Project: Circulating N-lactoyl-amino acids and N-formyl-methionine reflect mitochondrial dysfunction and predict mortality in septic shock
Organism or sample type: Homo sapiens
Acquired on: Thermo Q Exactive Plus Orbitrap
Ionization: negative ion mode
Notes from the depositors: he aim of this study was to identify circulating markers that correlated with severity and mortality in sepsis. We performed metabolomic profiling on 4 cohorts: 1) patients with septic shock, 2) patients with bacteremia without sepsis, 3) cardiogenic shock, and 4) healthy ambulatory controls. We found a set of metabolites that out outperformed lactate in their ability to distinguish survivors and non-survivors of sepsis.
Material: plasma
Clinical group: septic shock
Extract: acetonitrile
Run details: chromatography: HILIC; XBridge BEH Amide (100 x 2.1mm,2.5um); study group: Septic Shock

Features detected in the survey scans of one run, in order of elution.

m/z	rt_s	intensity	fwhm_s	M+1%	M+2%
86.982	161	1.8e5	4	-	-
818.470	161	1.7e5	25	49	-
127.001	161	1.3e5	35	-	-
737.303	161	1.0e5	9	45	-
87.000	161	9.8e4	12	-	-
501.136	161	9.6e4	6	-	-
98.967	161	9.0e4	10	-	-
105.019	161	8.0e4	9	-	-
218.989	161	8.0e4	12	-	-
495.128	161	5.6e4	23	-	-
84.591	161	4.1e4	10	-	-
96.970	162	2.5e5	9	-	-
71.050	162	2.4e5	25	-	-
482.164	162	1.6e5	13	31	-
117.013	162	1.5e5	6	-	-
92.291	162	1.3e5	37	-	-
166.027	162	1.3e5	21	-	-
140.047	162	1.2e5	12	-	-
192.115	162	1.0e5	26	-	-
87.035	162	1.0e5	11	-	-
467.133	162	9.2e4	23	34	-
281.176	162	8.3e4	33	-	-
89.990	162	8.0e4	10	-	-
212.981	162	7.0e4	15	-	-
561.157	162	6.1e4	22	-	-
268.067	162	5.8e4	21	-	-
858.287	162	5.3e4	15	-	-
117.037	162	4.6e4	19	-	-
118.062	162	4.5e4	23	-	-
475.183	162	4.1e4	11	-	-
725.331	162	4.1e4	5	-	-
200.017	164	3.9e5	19	-	-
82.149	164	2.9e5	13	-	-
227.087	164	1.8e5	17	-	-
82.261	164	1.1e5	22	-	-
349.243	164	8.7e4	15	-	-
845.282	164	8.1e4	11	-	-
82.148	164	7.4e4	13	-	-
155.071	164	6.3e4	40	-	-
86.970	164	6.0e4	24	-	-
90.047	164	5.4e4	13	-	-
215.991	164	5.1e4	10	-	-
195.030	164	4.0e4	7	-	-
143.108	165	6.1e5	16	-	-
480.157	165	1.2e5	16	-	-
203.027	165	8.7e4	18	-	-
495.204	165	8.2e4	12	-	-
451.080	165	7.0e4	9	-	-
130.011	165	5.3e4	21	-	-
193.116	165	3.5e4	7	-	-
165.078	165	3.4e4	7	-	-
265.057	166	1.1e5	23	-	-
165.092	166	1.1e5	21	-	-
119.062	166	6.3e4	23	-	-
659.384	166	6.0e4	13	-	-
449.082	166	5.3e4	16	-	-
122.025	166	4.9e4	40	-	-
117.074	166	4.7e4	10	-	-
271.077	166	4.6e4	22	-	-
509.201	166	4.0e4	11	-	-
94.005	166	3.7e4	10	-	-
469.081	167	3.2e5	25	29	-
99.009	167	2.5e5	25	-	-
257.078	167	2.3e5	11	-	-
627.241	167	2.0e5	11	35	-
293.055	167	1.3e5	11	-	-
221.067	167	1.2e5	15	-	-
117.063	167	8.1e4	23	-	-
639.314	167	6.1e4	24	-	-
613.236	167	3.9e4	13	-	-
820.477	167	3.6e4	5	-	-
122.033	167	3.2e4	6	-	-
197.007	168	5.1e5	21	9	-
479.154	168	4.4e5	16	-	-
119.060	168	3.3e5	24	-	-
117.098	168	1.5e5	6	-	-
117.014	168	1.2e5	6	-	-
778.277	168	1.1e5	21	51	-
230.064	168	6.4e4	19	-	-
144.111	168	6.0e4	21	-	-
125.036	168	5.9e4	9	-	-
235.119	168	5.4e4	12	-	-
84.592	168	4.7e4	23	-	-
313.120	168	4.5e4	12	-	-
345.095	168	4.5e4	10	-	-
86.999	168	4.3e4	10	-	-
473.167	168	4.3e4	19	-	-
144.967	168	4.2e4	27	-	-
457.172	168	4.1e4	12	-	-
487.219	168	3.9e4	15	-	-
213.078	168	3.6e4	28	-	-
117.060	170	3.6e5	25	-	-
169.012	170	3.3e5	24	-	-
566.210	170	1.0e5	13	-	-
122.037	170	7.9e4	18	-	-
90.010	170	7.0e4	16	-	-
295.104	170	6.7e4	15	-	-
130.931	170	4.3e4	9	-	-
320.074	170	3.9e4	7	-	-
255.082	170	3.7e4	9	-	-
589.152	170	3.6e4	9	-	-
147.947	170	3.1e4	10	-	-
117.051	171	3.8e5	24	-	-
172.022	171	1.5e5	21	-	-
199.059	171	1.3e5	21	-	-
196.048	171	9.3e4	12	-	-
436.137	171	9.3e4	7	-	-
117.042	171	9.2e4	24	-	-
289.221	171	3.1e4	7	-	-
271.192	171	2.9e4	17	-	-
92.035	172	2.5e5	5	-	-
125.024	172	1.8e5	22	-	-
466.253	172	4.1e4	30	-	-
962.341	173	1.3e5	18	-	-
454.133	173	8.3e4	25	-	-
586.170	173	7.0e4	17	-	-
455.176	173	3.3e4	21	-	-
174.043	173	3.2e4	8	-	-
178.044	175	5.3e5	16	-	-
379.091	175	4.5e5	17	24	-
288.049	175	4.2e5	15	15	-
558.198	175	2.1e5	19	31	-
227.054	175	1.6e5	18	-	-
178.077	175	1.6e5	5	-	-
178.022	175	1.1e5	7	-	-
296.114	175	1.1e5	10	-	-
99.045	175	9.3e4	30	-	-
318.096	175	5.8e4	13	-	-
263.067	175	5.6e4	16	-	-
304.023	175	4.5e4	15	-	-
120.038	175	3.6e4	8	-	-
416.023	175	3.3e4	23	-	-
357.110	176	9.6e5	16	22	-
291.059	176	1.7e5	16	-	-
217.089	176	7.5e4	12	-	-
266.067	176	6.9e4	8	-	-
262.039	176	5.4e4	10	-	-
250.109	176	5.3e4	23	-	-
281.089	176	4.0e4	19	-	-
261.057	176	3.3e4	16	-	-
570.196	177	5.7e5	19	37	-
117.059	177	3.9e5	23	11	12
84.009	177	2.7e5	25	-	-
277.976	177	2.5e5	18	-	-
77.040	177	1.6e5	12	-	-
963.343	177	7.1e4	17	-	-
181.059	177	6.6e4	12	-	-
175.098	177	6.2e4	12	-	-
586.191	177	6.1e4	13	-	-
771.235	177	5.6e4	12	-	-
395.065	177	4.8e4	6	-	-
362.119	177	3.8e4	13	-	-
144.057	177	3.4e4	13	-	-
85.005	178	8.3e5	17	-	-
755.313	178	3.1e5	13	44	12
369.175	178	2.5e5	35	-	-
246.044	178	2.5e5	11	-	-
87.012	178	1.9e5	8	-	-
71.014	178	1.5e5	28	-	-
74.025	178	8.6e4	29	-	-
310.031	178	5.5e4	16	-	-
300.040	178	5.2e4	34	-	-
111.009	178	4.6e4	25	-	-
537.198	178	4.3e4	19	-	-
818.589	178	3.2e4	11	-	-
107.025	178	3.2e4	15	-	-
167.035	179	2.8e5	27	-	-
777.296	179	2.1e5	11	36	-
128.035	179	2.1e5	28	-	-
222.092	179	1.8e5	11	32	-
114.936	179	8.7e4	10	-	-
754.301	179	6.9e4	13	-	-
263.623	179	4.9e4	8	-	-
392.141	179	4.3e4	10	-	-
239.060	179	4.1e4	27	-	-
73.017	179	3.8e4	12	-	-
158.912	179	3.5e4	12	-	-
284.089	181	4.7e5	12	15	-
161.046	181	2.5e5	39	-	-
177.972	181	1.8e5	7	-	-
178.026	181	1.4e5	6	-	-
91.040	181	1.3e5	11	-	-
654.252	181	1.1e5	12	32	-
341.111	181	9.2e4	12	-	-
90.010	181	8.4e4	41	-	-
368.920	181	5.7e4	6	-	-
172.098	181	4.1e4	12	-	-
507.224	181	3.9e4	19	-	-
764.309	181	3.4e4	8	-	-
156.999	181	3.2e4	22	-	-
104.026	181	3.2e4	12	-	-
262.620	182	8.6e5	12	28	-
129.019	182	3.5e5	11	-	-
526.248	182	1.7e5	11	-	-
147.066	182	1.5e5	16	-	-
551.213	182	1.4e5	8	18	-
573.196	182	8.7e4	9	-	-
757.273	182	6.5e4	11	-	-
561.182	182	6.5e4	15	-	-
463.148	182	5.9e4	10	-	-
143.035	182	5.8e4	22	-	-
460.147	182	5.8e4	10	-	-
401.073	182	5.7e4	10	-	-
102.038	182	4.3e4	33	-	-
434.143	182	4.1e4	7	-	-
136.991	182	4.0e4	10	-	-
223.098	182	3.7e4	15	-	-
118.005	182	3.7e4	16	-	-
124.002	183	2.3e5	28	-	-
753.298	183	1.4e5	15	-	-
454.172	183	1.4e5	21	-	-
356.099	183	1.3e5	18	-	-
360.109	183	9.5e4	18	-	-
547.185	183	7.8e4	9	-	-
651.252	183	6.1e4	12	-	-
467.153	183	4.9e4	8	-	-
370.637	183	4.6e4	15	-	-
233.155	183	4.6e4	28	-	-
572.199	183	3.6e4	18	-	-
230.084	183	3.5e4	10	-	-
165.041	183	2.9e4	7	-	-
344.157	184	6.1e5	12	45	-
547.204	184	7.0e4	11	-	-
592.179	184	4.8e4	15	-	-
123.056	184	4.1e4	31	-	-
158.082	184	3.4e4	9	-	-
200.033	185	5.5e5	15	12	-
260.054	185	2.8e5	17	-	-
91.030	185	2.7e5	21	-	-
135.056	185	1.1e5	37	-	-
135.012	185	9.7e4	10	-	-
262.033	185	7.8e4	15	-	-
97.041	187	2.2e5	112	-	-
159.103	187	2.0e5	20	-	-
263.029	187	9.7e4	9	-	-
122.033	187	3.8e4	12	-	-
236.010	188	7.0e5	5	-	-
238.007	188	2.6e5	5	-	-
422.121	188	2.5e5	6	-	-
443.089	188	9.1e4	7	-	-
114.936	188	7.6e4	15	-	-
628.155	188	6.3e4	4	-	-
171.066	188	3.2e4	15	-	-
427.115	189	9.2e5	29	22	24
613.225	189	7.2e5	6	29	-
195.087	189	6.1e5	10	-	-
135.067	189	4.2e5	8	-	-
443.109	189	2.0e5	6	-	-
239.009	189	1.8e5	5	-	-
485.073	189	1.5e5	4	-	-
441.094	189	8.7e4	11	-	-
142.066	189	5.1e4	11	-	-
129.019	190	8.1e5	7	-	-
195.811	190	2.5e5	14	-	-
368.118	190	2.3e5	9	-	-
171.043	190	1.9e5	11	-	-
186.056	190	1.4e5	10	-	-
207.103	190	9.0e4	37	-	-
171.832	190	8.1e4	16	-	-
572.236	190	6.3e4	5	-	-
119.947	190	5.6e4	7	-	-
173.040	190	4.9e4	7	-	-
320.066	190	4.7e4	9	-	-
269.151	191	5.4e5	7	12	-
213.017	191	4.9e5	14	-	-
197.808	191	3.1e5	13	-	-
201.027	191	2.3e5	7	-	-
75.009	191	2.1e5	17	-	-
215.014	191	1.9e5	14	-	-
123.902	191	1.7e5	26	-	-
581.241	191	1.6e5	18	30	-
202.072	191	1.5e5	11	-	-
199.805	191	1.4e5	14	-	-
465.250	191	1.2e5	53	-	-
317.066	191	1.1e5	8	-	-
425.120	191	1.1e5	7	-	-
110.025	191	8.1e4	15	-	-
306.058	191	6.7e4	7	-	-
369.393	191	6.0e4	10	-	-
627.204	191	5.6e4	5	-	-
423.124	191	4.7e4	12	-	-
353.161	193	9.5e5	14	19	-
111.020	193	4.8e5	8	-	-
112.047	193	2.6e5	3	-	-
226.816	193	1.5e5	12	-	-
132.900	193	1.5e5	14	-	-
164.836	193	1.2e5	8	-	-
149.987	193	1.2e5	9	-	-
300.068	193	1.2e5	13	-	-
182.032	193	1.2e5	13	-	-
112.046	193	1.2e5	8	-	-
476.183	193	1.1e5	13	-	-
281.115	193	1.1e5	7	-	-
273.171	193	1.0e5	8	-	-
109.041	193	9.7e4	37	-	-
161.009	193	6.0e4	13	-	-
442.143	193	5.3e4	14	-	-
282.032	193	4.7e4	5	-	-
263.077	193	4.4e4	7	-	-
125.900	193	4.2e4	11	-	-
136.892	194	9.6e5	16	-	-
98.967	194	4.4e5	13	-	-
208.845	194	3.7e5	12	-	-
135.895	194	3.1e5	16	-	-
389.138	194	2.7e5	10	-	-
219.037	194	2.4e5	12	-	-
286.772	194	2.3e5	10	-	-
186.041	194	2.0e5	10	-	-
371.105	194	2.0e5	14	-	-
167.837	194	1.8e5	14	-	-
267.135	194	1.6e5	13	-	-
280.036	194	1.6e5	8	-	-
391.174	194	1.4e5	7	-	-
390.006	194	1.4e5	10	-	-
159.030	194	1.4e5	13	-	-
282.778	194	1.3e5	10	-	-
204.030	194	1.2e5	13	-	-
398.104	194	1.1e5	13	-	-
301.052	194	9.7e4	14	-	-
195.030	194	8.6e4	15	-	-
224.819	194	8.6e4	13	-	-
291.112	194	8.2e4	9	-	-
112.065	194	7.8e4	7	-	-
147.030	194	7.8e4	9	-	-
302.065	194	7.5e4	9	-	-
173.057	194	7.4e4	13	-	-
277.033	194	6.4e4	12	-	-
229.039	194	5.9e4	9	-	-
464.302	194	5.9e4	10	-	-
199.007	194	5.5e4	13	-	-
340.736	194	5.3e4	9	-	-
149.072	194	5.1e4	10	-	-
263.064	195	8.0e5	12	-	-
150.887	195	8.0e5	12	-	-
266.804	195	5.1e5	12	-	-
77.040	195	3.8e5	10	-	-
110.036	195	3.7e5	12	-	-
257.078	195	2.8e5	8	-	-
484.284	195	2.5e5	9	-	-
239.040	195	2.5e5	7	-	-
326.760	195	2.0e5	12	-	-
595.385	195	1.9e5	13	46	-
132.045	195	1.8e5	12	-	-
256.138	195	1.8e5	15	-	-
170.997	195	1.8e5	10	-	-
343.995	195	1.6e5	16	-	-
137.892	195	1.3e5	16	-	-
269.140	195	1.3e5	9	-	-
421.128	195	1.2e5	9	-	-
342.734	195	1.1e5	10	-	-
93.035	195	1.1e5	10	-	-
168.858	195	9.9e4	13	-	-
291.075	195	9.6e4	10	-	-
277.096	195	9.5e4	12	-	-
258.154	195	9.1e4	12	-	-
442.677	195	8.7e4	9	-	-
352.033	195	8.7e4	9	-	-
351.147	195	8.1e4	14	-	-
140.047	195	7.0e4	19	-	-
107.050	195	6.9e4	15	-	-
625.359	195	5.9e4	13	-	-
122.036	195	5.5e4	19	-	-
156.878	195	5.5e4	9	-	-
261.048	195	5.2e4	9	-	-
179.048	196	8.4e5	9	-	-
336.160	196	6.4e5	10	-	-
113.049	196	6.2e5	9	-	-
210.842	196	5.8e5	10	-	-
270.798	196	5.1e5	10	-	-
284.775	196	3.4e5	10	-	-
154.881	196	3.0e5	10	-	-
245.139	196	1.5e5	14	-	-
313.120	196	1.5e5	12	-	-
324.763	196	1.4e5	10	-	-
179.355	196	1.3e5	8	-	-
176.761	196	1.3e5	9	-	-
190.054	196	1.1e5	9	-	-
160.041	196	1.1e5	10	-	-
279.099	196	1.1e5	12	-	-
182.004	196	8.8e4	10	-	-
197.032	196	8.5e4	8	-	-
158.871	196	8.1e4	11	-	-
160.868	196	7.7e4	14	-	-
271.192	196	7.3e4	10	-	-
314.084	196	6.6e4	7	-	-
231.028	196	6.2e4	12	-	-
142.015	196	5.4e4	13	-	-
673.327	196	5.0e4	10	-	-
217.065	196	4.4e4	10	-	-
152.884	197	8.5e5	12	-	-
268.801	197	7.0e5	10	-	-
177.972	197	5.3e5	9	-	-
178.062	197	5.2e5	12	-	-
440.139	197	5.1e5	13	24	-
178.133	197	3.8e5	5	15	-
110.899	197	3.5e5	14	-	-
265.061	197	3.2e5	12	-	-
212.839	197	3.1e5	12	-	-
388.009	197	3.0e5	9	-	-
275.036	197	2.0e5	13	-	-
